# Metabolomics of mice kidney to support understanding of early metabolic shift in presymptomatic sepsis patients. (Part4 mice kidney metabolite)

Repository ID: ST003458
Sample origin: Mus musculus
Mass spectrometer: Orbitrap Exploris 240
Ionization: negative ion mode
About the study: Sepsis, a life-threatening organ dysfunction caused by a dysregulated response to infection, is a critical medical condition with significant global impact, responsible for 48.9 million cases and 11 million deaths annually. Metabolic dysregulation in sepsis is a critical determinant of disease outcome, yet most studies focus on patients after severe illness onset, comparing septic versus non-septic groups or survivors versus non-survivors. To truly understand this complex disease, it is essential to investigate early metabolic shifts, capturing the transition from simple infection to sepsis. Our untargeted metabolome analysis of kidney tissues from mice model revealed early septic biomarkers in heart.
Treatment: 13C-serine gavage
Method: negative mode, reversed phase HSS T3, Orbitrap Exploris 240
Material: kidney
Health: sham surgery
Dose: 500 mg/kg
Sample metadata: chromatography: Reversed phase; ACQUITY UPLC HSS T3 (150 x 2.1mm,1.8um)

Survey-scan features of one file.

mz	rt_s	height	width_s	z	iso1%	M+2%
385.993	375	4.0e4	4	-	-	-
207.837	376	2.1e5	17	-	-	-
161.850	376	8.9e4	7	-	-	-
163.847	376	8.4e4	15	-	-	-
148.879	376	8.3e4	7	-	-	-
233.861	376	6.9e4	15	-	-	-
123.878	376	6.0e4	15	-	-	-
257.819	376	5.1e4	9	-	-	-
235.858	376	4.9e4	24	-	-	-
279.905	376	4.3e4	9	-	-	-
195.874	377	5.8e4	70	-	-	-
777.859	377	4.0e4	3	-	-	-
126.881	377	3.3e5	70	-	-	-
183.848	377	2.6e5	39	-	-	-
172.868	377	2.0e5	66	-	-	-
279.099	377	1.8e5	3	-	-	-
193.877	377	1.5e5	77	-	-	-
261.088	377	1.5e5	3	-	-	-
827.398	377	4.2e4	4	-	-	-
311.943	378	1.5e5	3	-	-	-
301.914	378	1.1e5	3	-	-	-
748.359	378	1.0e5	3	2	89	-
273.146	378	1.0e5	3	-	-	-
303.913	378	7.0e4	12	-	-	-
291.885	378	5.1e4	3	-	-	-
300.193	378	4.2e4	3	-	-	-
778.927	379	2.9e5	3	2	89	-
158.082	379	1.4e5	3	-	-	-
329.081	379	2.8e5	3	-	-	-
297.143	379	2.1e5	3	-	-	-
328.073	379	1.9e5	3	-	-	-
343.148	379	1.7e5	3	-	-	-
319.052	379	1.7e5	3	-	-	-
387.055	379	1.3e5	3	-	-	-
372.083	379	1.3e5	3	-	-	-
407.193	379	1.2e5	3	-	-	-
331.081	379	1.2e5	3	-	-	-
442.066	379	1.1e5	3	-	-	-
318.044	379	1.1e5	3	-	-	-
377.027	379	1.0e5	3	-	-	-
